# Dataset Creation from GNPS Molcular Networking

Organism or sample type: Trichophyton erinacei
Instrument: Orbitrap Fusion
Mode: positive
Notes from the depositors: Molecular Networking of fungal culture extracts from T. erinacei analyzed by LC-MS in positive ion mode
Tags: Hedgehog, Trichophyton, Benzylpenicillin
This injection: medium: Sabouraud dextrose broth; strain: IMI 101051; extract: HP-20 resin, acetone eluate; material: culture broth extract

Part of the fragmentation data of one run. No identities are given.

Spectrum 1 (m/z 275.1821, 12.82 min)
86.1121 6
126.0841 6
128.1021 11
129.0280 9
144.0150 14
146.0631 100
147.1391 4
163.1601 5
176.0041 13
176.9950 3
190.0871 23
191.1101 5
192.1100 8
206.0021 5
207.2271 5
214.0791 7
219.9910 4
229.2041 29
230.1361 6
231.2081 35
232.2080 8
246.1281 5
247.1471 12
248.1670 10
257.1861 7
258.2711 8
260.9821 11

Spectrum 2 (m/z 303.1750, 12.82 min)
246.2151 4
256.1251 5
257.1581 8
258.0540 5
260.1421 4
273.0301 3
274.0560 10
275.1461 100
276.0461 14
284.0941 3
285.0970 8
286.0330 4

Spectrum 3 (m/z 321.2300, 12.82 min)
138.0370 5
140.1711 4
141.1201 4
152.1181 5
155.0750 3
166.1681 5
169.1161 8
180.0521 100
180.9941 17
183.1610 13
194.1561 57
195.1671 11
208.0741 6
211.1460 9
222.2021 7
237.1691 12
253.0661 6
265.1810 6
293.1960 40
294.2231 8
303.1480 3

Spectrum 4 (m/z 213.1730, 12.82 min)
72.0510 12
86.1061 16
140.1771 11
168.0541 68
169.1540 7
185.1331 100
186.1821 7

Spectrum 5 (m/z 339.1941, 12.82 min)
212.0801 10
213.1791 6
223.2331 7
224.1531 3
225.2531 5
263.1360 5
267.1021 3
268.1180 5
279.1481 4
291.1580 8
292.1441 6
293.1541 14
294.1190 11
295.0520 9
296.0821 6
303.0810 4
309.1990 8
310.1581 11
311.1771 100
312.1100 19
320.1811 9
321.1571 76
321.9920 10

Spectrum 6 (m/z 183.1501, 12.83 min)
70.0131 4
127.0841 12
138.1561 81
139.1331 5
155.1730 100
156.1331 6

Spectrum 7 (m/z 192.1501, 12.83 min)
68.1011 6
69.0391 6
70.0681 8
80.9681 100
81.9771 9
94.0110 4
107.1061 32
108.0201 10
118.0100 3
122.1140 9
123.0631 4
124.1371 40
134.9701 4
136.1731 26
137.1671 17
149.1191 5
150.1410 16
163.1141 33
164.0851 55
165.0181 10
175.1001 3

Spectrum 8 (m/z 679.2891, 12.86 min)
322.1200 11
377.2510 5
395.1250 5
406.1060 5
425.1200 14
451.2641 6
452.2870 5
493.2200 9
508.1771 43
509.1770 8
511.2331 19
547.1381 9
548.1100 14
549.0980 7
554.0891 7
564.3661 8
565.2600 96
566.3450 21
576.2300 12
594.1440 28
595.3571 8
605.6660 5
608.2050 8
611.2581 6
661.1750 21
662.2961 100
663.2411 29
669.9291 8

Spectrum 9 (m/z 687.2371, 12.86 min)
462.3710 7
524.6711 9
552.0810 8
557.3961 11
570.1180 10
572.0560 11
574.2661 11
585.1710 15
587.5851 14
597.1100 7
598.1130 7
605.2320 8
616.1780 9
617.3391 9
621.2521 11
624.2430 10
625.2541 8
627.3041 9
631.9711 7
642.2350 14
643.2751 12
651.2711 35
652.2231 11
659.2211 14
660.3021 9
669.2441 100
670.1691 60
678.2831 7

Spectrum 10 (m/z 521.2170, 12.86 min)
197.0941 4
271.1880 8
325.1591 8
349.1580 3
362.0390 5
379.1551 24
390.2251 6
408.2101 14
419.2010 4
422.1891 19
434.2731 5
447.2071 8
448.2151 5
452.1731 13
453.0821 4
474.1340 5
475.2681 7
476.2191 17
477.1130 3
484.2381 3
485.1141 4
492.2501 8
493.2671 100
494.2980 17
495.1451 3
502.2331 13
503.2160 37
504.2570 25

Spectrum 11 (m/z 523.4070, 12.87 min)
177.0040 32
283.1241 22
287.0930 20
327.2310 76
341.9510 25
360.0320 19
375.2470 27
381.4290 20
382.2510 73
404.1110 23
410.2350 27
415.3201 41
420.1241 20
426.3181 37
433.1690 38
439.1871 30
448.2061 42
470.1760 23
477.2530 60
479.3571 100
487.1490 22
493.3680 22
495.1710 46
501.3371 39
502.9361 20
505.1521 75
513.9700 21
514.5960 22

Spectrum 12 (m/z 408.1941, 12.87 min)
309.2220 4
362.0820 3
363.1360 16
379.2251 8
380.1970 100
381.1420 13
390.1381 3

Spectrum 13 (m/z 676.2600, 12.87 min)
517.2531 14
532.2190 9
549.1351 10
560.2191 18
561.1370 10
562.3781 14
563.2781 10
564.2000 13
577.1461 10
580.9930 10
610.2601 14
614.2051 14
616.1921 13
619.1151 10
629.2930 10
630.1310 21
631.2650 17
632.2610 17
639.3080 26
640.1390 35
646.2161 9
647.2341 20
648.2411 26
649.2541 9
657.1480 86
658.2421 100
659.2190 38
666.4150 12

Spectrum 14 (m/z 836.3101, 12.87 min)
268.1480 3
284.0791 5
286.2061 7
341.1100 9
399.1710 100
400.0861 7
420.3430 5
438.0720 4
456.2601 45
457.3100 6
467.2760 4
536.1480 3
551.2451 14
579.8121 12
597.3240 4
636.7380 3
664.2370 8
666.2781 45
667.0710 10
674.5400 4
704.0150 4
721.2501 19
723.3541 11
724.6821 6
740.2100 4
799.2170 6
800.3011 4

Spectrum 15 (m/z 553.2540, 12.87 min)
170.9591 3
343.2610 9
348.2341 6
353.1810 16
354.0400 4
356.2261 5
366.0720 4
388.9790 7
391.1360 5
398.9810 4
414.1410 4
440.0050 5
451.2701 19
466.1310 4
467.9651 5
493.1050 7
495.4800 6
505.5120 7
507.2560 69
508.1770 23
517.5360 5
519.3940 3
523.3600 9
525.2501 34
526.3231 29
535.1700 100
536.1451 46
544.9810 11

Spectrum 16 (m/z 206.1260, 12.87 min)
68.9890 8
69.9690 4
134.0360 18
136.0740 6
138.0280 14
149.9400 12
151.1300 6
152.0790 5
160.0630 13
163.8971 30
169.9711 4
174.8040 5
177.0920 56
178.0290 100
179.1101 77
180.1720 17
187.0171 27
188.0131 19
188.9510 7
195.0720 5
196.0900 8
201.1130 12
202.0520 7
203.0661 62

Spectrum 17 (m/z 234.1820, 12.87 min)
86.1061 22
121.1351 14
148.1341 5
149.0921 100
164.0261 5
165.0800 5
166.0911 83
177.0431 5
178.1011 7
191.1620 4
192.1311 5
205.0671 85
206.1151 25
207.1041 32
216.0931 46
216.9820 4

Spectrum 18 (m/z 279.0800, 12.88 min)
205.0140 10
206.0531 100
207.1101 42
208.0531 7
233.0831 35
234.0781 12
235.1271 55
236.0670 17
261.0930 18
261.9740 6

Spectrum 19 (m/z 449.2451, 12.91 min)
143.0331 3
171.0631 29
205.0651 4
279.1641 97
280.1301 15
290.1571 6
318.1541 100
319.1190 16
336.1710 18
337.1801 4
346.1421 4
403.2581 13
404.2731 4
431.1701 18
432.1930 6

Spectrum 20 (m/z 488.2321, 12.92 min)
188.1411 7
318.1521 9
375.1861 11
460.2521 100
461.2831 12
470.2281 9

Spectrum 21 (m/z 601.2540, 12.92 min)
266.1560 10
318.2720 5
323.1091 6
374.0530 6
431.1831 14
456.0390 6
470.1141 5
471.1230 6
486.0970 6
488.1981 10
489.2451 9
512.2050 6
530.1550 7
534.2360 5
554.2531 7
555.1240 5
556.2500 22
557.1990 8
558.2760 11
564.3320 11
565.2631 13
566.2261 11
572.2220 18
573.2880 100
574.3251 31
582.2430 36
583.2540 49
584.2480 39

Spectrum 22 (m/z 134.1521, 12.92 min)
91.0700 10
93.0010 18
93.9950 4
105.9320 5
107.1000 16
107.9031 12
117.0320 100
118.0581 20
118.9880 7
120.0221 11

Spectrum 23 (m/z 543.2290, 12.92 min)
311.0240 15
330.2981 13
396.0611 12
397.1481 12
399.1981 14
400.1670 13
401.1991 23
412.1811 20
426.1081 17
477.9980 13
480.2511 15
494.0800 18
495.1190 20
496.1091 49
497.2140 28
498.1521 34
499.1551 12
500.5410 17
506.3711 12
507.3021 20
508.2301 12
514.2501 28
515.1851 94
516.2261 53
524.1461 54
525.2441 100
526.2181 77
527.0690 16

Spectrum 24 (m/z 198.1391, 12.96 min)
83.9581 23
95.1091 9
99.0331 7
107.0441 10
108.1071 19
109.0981 11
110.1291 39
123.0061 6
126.0931 17
134.0321 12
136.0910 12
136.9781 6
138.1231 100
139.1320 7
139.9930 7
142.0110 35
143.0550 17
144.0311 9
152.0241 19
156.1021 12
162.0781 8
163.0361 10
168.9590 12
170.0500 25
171.0810 6
180.1411 49
181.0520 9
192.9760 6

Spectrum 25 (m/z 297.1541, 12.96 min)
130.0640 3
138.1570 4
184.0580 35
184.7930 3
186.0901 100
197.0050 4
198.0810 22
211.9910 5
213.1180 5
226.0231 17
227.0340 5
228.2111 5
229.2041 10
240.1700 5
241.1540 5
242.1721 7
243.9021 10
251.0840 3
253.0880 16
254.0391 16
255.1361 8
268.1671 5
269.1331 62
270.0181 5
271.1021 5
279.2081 22
280.0771 11

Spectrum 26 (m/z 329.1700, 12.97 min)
134.1021 7
170.0751 6
195.1551 13
196.1221 3
210.1041 3
215.1031 8
216.1141 37
217.0651 4
240.2011 6
241.1550 100
242.0881 18
243.1161 3
257.1220 5
281.2260 8
283.2751 12
284.1210 4
285.1670 4
293.1671 21
300.1230 4
301.2631 14
302.2231 4
310.1320 4
311.2111 53
312.1640 12

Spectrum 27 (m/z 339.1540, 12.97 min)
180.0671 6
194.1540 8
212.0130 4
213.1601 5
223.1161 14
223.9831 6
225.0801 5
241.1391 5
254.1191 5
267.0781 7
268.1441 6
282.1171 4
283.1821 6
291.1631 13
292.2551 15
293.1861 41
294.1971 14
295.1311 15
296.1490 4
302.1021 5
308.1521 6
309.1501 21
310.1911 29
311.1760 100
312.1611 16
320.1341 32
321.2341 60
322.1900 7

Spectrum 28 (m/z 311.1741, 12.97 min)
136.1610 10
152.1221 14
169.0561 12
170.1221 14
194.1061 18
197.0220 44
198.0960 39
210.0551 13
211.0171 14
212.1011 58
225.1160 11
240.0221 9
241.1471 11
243.1191 14
247.2381 17
263.1870 43
265.2701 15
266.2030 18
267.0180 20
268.1461 19
269.0920 17
270.1741 10
282.1841 25
283.1781 100
284.1861 22
292.1680 15
293.2231 58
294.1220 30

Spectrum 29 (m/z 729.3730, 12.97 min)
559.2590 4
601.2980 9
616.3090 8
701.3630 19
702.3911 7
711.3140 100
712.3561 29

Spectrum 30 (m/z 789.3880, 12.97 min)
318.1691 4
403.2391 4
431.1681 7
488.2601 10
489.2131 4
573.3121 35
574.3231 12
583.2671 7
601.2990 100
602.3051 29

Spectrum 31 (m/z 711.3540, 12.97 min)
336.1960 10
377.1490 10
406.1711 14
434.1911 65
435.1641 11
449.2310 16
453.3061 8
506.2080 23
510.1900 8
553.2141 57
554.1331 15
564.3340 12
569.1850 13
580.2991 8
581.2531 39
582.2131 7
598.2490 24
600.3701 15
640.3020 35
641.2750 13
666.2711 13
668.2191 11
675.2430 8
682.3630 12
683.3810 67
684.3641 22
693.3561 100
694.3110 35

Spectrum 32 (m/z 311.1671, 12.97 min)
197.0991 3
215.0741 13
283.1270 100
284.1031 17

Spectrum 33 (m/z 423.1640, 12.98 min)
221.1680 7
263.1260 8
281.0200 14
291.1741 16
292.1861 11
293.2071 9
309.1051 100
310.1110 25
327.1400 21
350.0190 10
357.2691 10
374.0551 9
375.0710 39
376.1100 64
377.1280 22
378.1310 26
379.0641 11
380.1131 11
387.1121 11
392.2061 17
393.1290 34
394.1880 32
395.1411 53
396.1610 23
404.1891 41
405.1851 72
406.1150 77
407.0681 12

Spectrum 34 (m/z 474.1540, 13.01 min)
426.1030 100
427.0880 25
456.1591 22
457.1200 5

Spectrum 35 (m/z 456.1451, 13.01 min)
374.0670 3
392.0911 26
393.1470 10
409.1900 4
426.1510 21
428.0031 5
437.1931 3
438.0990 100
439.0821 26

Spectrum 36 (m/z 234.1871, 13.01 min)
86.0991 23
121.0671 10
149.0971 100
163.0400 4
166.0981 20
178.1201 4
205.0791 7
216.1601 16

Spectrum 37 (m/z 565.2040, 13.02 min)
302.0901 33
399.1541 18
401.2581 11
403.1460 11
409.2350 11
419.0161 14
421.1080 18
433.0770 22
438.2041 12
446.1360 12
451.0640 12
452.1871 17
463.2720 11
469.0131 11
502.1180 16
518.2411 30
519.2090 22
520.2120 31
521.1141 20
522.1560 21
522.9841 14
536.2551 35
537.2170 53
538.2811 31
546.2321 100
547.1880 70
548.2021 98
549.1011 13

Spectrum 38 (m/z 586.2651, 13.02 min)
374.0861 8
422.2031 15
427.1071 20
438.2471 8
439.1631 11
440.1710 10
456.0481 8
473.2131 9
474.1920 7
496.2430 12
515.2061 12
520.3380 9
521.0820 11
522.2590 10
526.2081 9
539.2180 9
540.3301 23
541.1541 14
542.3091 16
543.1541 10
550.2151 19
551.2220 27
557.2350 10
558.1340 28
559.1930 35
568.1600 100
569.2491 68
570.1711 18

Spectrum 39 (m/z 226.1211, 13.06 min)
198.0141 100
199.0541 18
216.0431 21
216.9920 5

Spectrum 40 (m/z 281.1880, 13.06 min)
86.0561 4
128.1070 4
140.0841 4
156.0801 7
162.0730 3
168.0341 100
169.0691 8
170.0961 11
185.0591 5
194.1501 4
195.2031 5
196.0500 8
197.1091 25
198.1010 5
213.0961 35
214.0160 4
225.0951 29
226.1441 4
235.1781 4
251.1271 35
252.2401 8
253.1070 67
253.9881 11
263.0591 8

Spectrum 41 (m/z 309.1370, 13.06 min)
241.0490 3
261.0960 7
262.2331 5
263.1691 8
279.0951 3
281.1081 100
282.0630 19
291.1360 5
299.1471 22
300.1151 6

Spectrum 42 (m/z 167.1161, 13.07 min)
112.0990 8
121.0250 15
123.1591 10
139.1071 6
140.0621 21
149.0581 100
150.0930 7

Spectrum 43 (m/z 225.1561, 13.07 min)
158.0251 5
168.1341 3
178.0900 3
180.0410 7
181.0301 14
182.1331 10
183.1711 4
196.1340 6
197.1751 17
198.1111 16
207.1221 100
208.1041 31
209.0391 9
210.1181 4

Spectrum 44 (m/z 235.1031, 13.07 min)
103.0731 48
122.0101 21
134.0100 7
135.1670 10
144.1141 7
147.1340 10
160.0731 7
163.0251 8
174.0850 10
175.1281 12
177.0511 7
179.2021 7
180.0350 17
181.0141 13
189.0051 16
190.1321 65
190.9001 8
192.0590 35
193.0080 27
193.9891 12
204.1220 10
205.2241 10
206.1151 100
207.0761 91
208.1571 94
216.1401 23
217.1770 72
218.0261 18

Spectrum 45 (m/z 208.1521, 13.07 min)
122.0531 16
134.1230 20
137.0061 21
139.1241 29
140.0761 21
148.0830 40
151.0921 21
152.1131 79
152.9241 8
160.1721 10
162.1340 12
163.2110 8
164.1591 10
164.9770 8
165.9860 22
167.1520 19
172.1681 12
178.1161 20
179.0691 64
180.0831 100
181.0290 33
190.1701 64
191.0761 11
192.1240 52
193.1000 13
194.0231 8
205.1571 47
206.0591 16

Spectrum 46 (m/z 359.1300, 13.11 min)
184.0651 5
198.0621 8
212.1281 4
260.0481 6
286.1190 4
302.0881 33
303.0861 9
304.0911 5
313.1141 3
314.1300 30
315.0731 8
316.0511 3
330.2291 4
331.1720 100
332.1380 34
333.1320 3
341.1110 21
342.0830 8

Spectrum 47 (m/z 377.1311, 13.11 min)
214.0561 46
215.0271 7
232.1021 9
242.0611 100
243.0391 23
260.0670 17
260.9850 4
333.0930 7
334.0390 7
341.0751 4
359.0920 54
360.0611 20

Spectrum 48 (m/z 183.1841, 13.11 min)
69.9930 4
127.0881 13
138.1811 86
139.1620 5
155.1311 100
156.1150 9

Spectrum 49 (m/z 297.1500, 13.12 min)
144.0900 8
168.1111 28
169.0821 11
170.0980 9
197.0751 6
204.8711 7
210.1260 17
211.0651 8
212.1521 6
222.2311 5
224.1290 39
225.0331 9
228.0120 6
234.9801 9
236.1431 27
237.0461 11
238.1021 8
241.2051 7
250.1090 5
251.1201 60
252.1391 15
253.2111 76
254.1031 16
268.2021 32
269.1941 100
270.1230 22
279.1511 23
280.1451 9

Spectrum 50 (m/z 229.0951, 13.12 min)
144.0321 7
156.1251 39
168.1681 31
169.1191 3
183.1080 100
184.0091 13
185.1221 33
185.9281 4
188.0571 4
201.1350 6
211.0821 5
211.9791 3

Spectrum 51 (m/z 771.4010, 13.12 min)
601.3181 7
640.2820 4
658.3160 11
743.4001 32
744.3670 13
753.3751 100
754.4000 32
